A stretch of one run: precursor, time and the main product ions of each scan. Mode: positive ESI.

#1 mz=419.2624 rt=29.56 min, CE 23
84.0571;855 88.9495;845
388.0192;969 390.4781;861
410.1007;1000

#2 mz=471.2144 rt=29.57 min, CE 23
71.0852;213 80.0501;217
88.0434;216 89.9105;196
471.2118;1000

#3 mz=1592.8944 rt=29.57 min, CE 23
446.9471;868 494.5668;875
506.1001;962 1202.2977;924
1556.9146;1000

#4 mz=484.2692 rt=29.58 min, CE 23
57.9273;583 73.9209;569
76.9129;591 140.8945;596
198.9797;569 223.7686;573
328.2380;657 406.7195;635
484.2751;1000

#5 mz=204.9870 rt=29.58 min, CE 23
46.9008;123 57.0830;93
65.0147;113 77.0661;113
201.2133;124 204.9870;1000

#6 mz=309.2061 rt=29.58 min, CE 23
70.9268;994 111.0392;912
222.9411;894 228.7580;904
255.1171;1000

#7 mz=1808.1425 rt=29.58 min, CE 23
193.7404;713 286.1895;748
295.7072;737 304.6321;752
495.0422;779 816.2236;811
1491.2581;1000 1719.8723;812

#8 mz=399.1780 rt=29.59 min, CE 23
53.6226;22 67.5558;20
69.1756;27 73.2397;26
74.7106;20 88.2008;23
97.2387;24 151.6573;33
167.7147;26 194.8884;22
254.5911;25 380.1617;26
399.1775;1000

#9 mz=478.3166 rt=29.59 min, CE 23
55.5204;781 57.2117;839
64.5452;784 68.2323;827
77.4746;991 77.5528;936
78.5808;875 96.3372;876
149.1658;849 311.6903;1000

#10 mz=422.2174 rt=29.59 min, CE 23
52.6850;960 55.4709;928
76.7741;833 106.5784;1000
118.6040;850 171.4072;879
326.4205;877 342.7894;974
360.6170;909 382.8260;848

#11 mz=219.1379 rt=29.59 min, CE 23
57.0672;276 97.0397;294
183.1718;320 190.0515;347
202.0889;569 219.1382;1000

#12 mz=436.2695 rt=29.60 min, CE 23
50.6944;885 56.7120;836
59.3918;844 73.5527;835
96.4747;945 108.9002;975
308.0828;821 343.0479;1000

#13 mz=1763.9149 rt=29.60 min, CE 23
189.8546;957 261.1309;958
274.4401;989 303.1167;930
353.0777;945 475.0444;877
479.3064;968 642.6777;953
1711.6411;1000

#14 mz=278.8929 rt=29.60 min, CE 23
58.9206;1000 256.1990;990
259.9019;978

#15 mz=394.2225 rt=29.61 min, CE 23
66.9380;923 73.9157;914
117.9356;859 304.3338;952
370.6815;1000

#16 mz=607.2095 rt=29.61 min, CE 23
65.0856;570 76.0393;564
202.0656;1000 215.8479;591
235.1885;523 239.0951;562
290.0482;605 397.4210;694

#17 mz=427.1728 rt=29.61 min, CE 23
76.9396;134 88.9783;171
285.9842;150 344.0981;144
427.1732;1000

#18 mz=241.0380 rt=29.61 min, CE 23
88.9779;1000 115.0882;767
116.0771;770

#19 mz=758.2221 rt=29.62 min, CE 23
122.8632;39 149.0453;123
167.0558;59 175.1991;36
183.1984;38 202.0887;70
221.0849;111 225.0437;75
235.9470;44 239.0948;244
281.0512;384 295.1032;64
299.0616;1000 302.1147;43
341.0187;128 355.0696;421
359.0287;339 415.0365;393
429.0886;583 475.0033;54
503.1071;576 628.8726;46
758.2293;54

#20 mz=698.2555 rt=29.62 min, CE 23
79.9725;358 94.1239;377
106.9859;330 221.0846;473
227.1458;347 239.0943;915
295.1024;583 369.1232;1000
493.3545;380

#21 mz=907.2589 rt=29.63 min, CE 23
144.9185;180 183.2284;193
203.0852;1000 299.2816;196
349.1650;200 382.3229;214
431.0901;183 780.9753;198

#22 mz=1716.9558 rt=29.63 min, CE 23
182.9398;752 368.6163;755
684.6162;792 1078.8993;1000
1457.3676;880

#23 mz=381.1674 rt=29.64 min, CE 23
58.9170;57 112.8777;62
161.0537;60 173.1268;55
213.1510;63 226.7734;60
253.9278;59 348.0875;52
381.1674;1000

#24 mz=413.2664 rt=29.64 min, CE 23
69.0913;214 160.9271;204
202.0656;310 413.2654;1000

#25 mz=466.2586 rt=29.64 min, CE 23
65.0976;1000 136.5815;938
148.2207;938 204.2094;955

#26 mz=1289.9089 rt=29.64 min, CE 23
156.9403;761 156.9853;786
190.0553;814 238.8975;989
299.7475;780 410.9843;789
501.9100;826 546.9646;820
1121.1099;882 1152.3248;1000
1241.0458;886

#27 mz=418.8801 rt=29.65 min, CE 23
57.8908;834 67.9141;1000
94.1061;893 101.8627;941
135.0115;932 157.8875;885
215.0134;907 270.3016;919

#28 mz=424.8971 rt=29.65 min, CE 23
88.1228;1000 136.9177;876
328.1406;826

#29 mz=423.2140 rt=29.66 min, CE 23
52.0834;82 73.0051;86
212.8674;93 310.9674;91
326.1302;77 330.6715;93
338.7545;83 346.2390;91
423.2134;1000

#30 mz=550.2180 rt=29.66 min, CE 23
109.9570;776 147.0191;859
462.3707;935 481.0251;1000

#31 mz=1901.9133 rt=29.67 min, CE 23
161.2329;777 182.1542;908
213.2988;802 215.5379;803
277.5947;827 355.1302;878
875.4515;1000 983.7825;987

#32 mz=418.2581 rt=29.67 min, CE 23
62.0066;744 63.9090;759
109.1001;807 157.0976;745
161.8346;700 194.9672;800
293.0202;887 340.9357;1000
364.2484;725 386.9142;754
392.7847;696

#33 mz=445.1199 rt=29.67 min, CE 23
60.5399;884 63.3871;888
77.4375;857 86.2687;903
103.6538;848 117.3317;876
342.5142;919 351.9605;880
359.0256;1000

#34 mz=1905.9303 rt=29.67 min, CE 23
215.0733;852 264.1857;873
266.9332;936 272.5351;779
292.3476;845 320.6206;823
338.9838;900 722.0157;847
837.4042;879 853.5848;916
858.7170;848 890.1439;1000

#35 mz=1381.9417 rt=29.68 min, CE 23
217.8663;807 532.1287;863
535.7744;838 549.8045;853
907.9010;947 1223.3273;1000
1367.0424;939

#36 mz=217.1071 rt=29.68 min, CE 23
103.1066;142 217.1077;1000

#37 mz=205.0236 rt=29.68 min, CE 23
88.9781;248 103.0972;87
157.9750;106 176.9917;123
205.0231;1000

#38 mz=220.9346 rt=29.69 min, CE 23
67.9216;184 90.9766;1000
157.1211;189

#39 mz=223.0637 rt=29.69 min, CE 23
62.9971;133 223.0636;1000

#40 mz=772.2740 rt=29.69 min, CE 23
91.0255;973 253.0462;927
277.1755;1000 357.3646;950
421.3558;996 573.4643;938
621.5174;962

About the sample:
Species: Homo sapiens
Mass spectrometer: Thermo Orbitrap Exploris 240
Study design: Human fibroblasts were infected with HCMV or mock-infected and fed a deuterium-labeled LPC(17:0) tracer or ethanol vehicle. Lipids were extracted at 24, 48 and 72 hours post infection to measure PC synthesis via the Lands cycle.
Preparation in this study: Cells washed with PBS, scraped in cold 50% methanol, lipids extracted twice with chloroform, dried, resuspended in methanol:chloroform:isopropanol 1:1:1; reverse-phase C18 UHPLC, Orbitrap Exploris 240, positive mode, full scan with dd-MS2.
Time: 48 hours post infection
Treatment: HCMV infection (TB40/E-GFP)
Strain: HFF-hTERT fibroblasts
Material: cultured fibroblast cells
Data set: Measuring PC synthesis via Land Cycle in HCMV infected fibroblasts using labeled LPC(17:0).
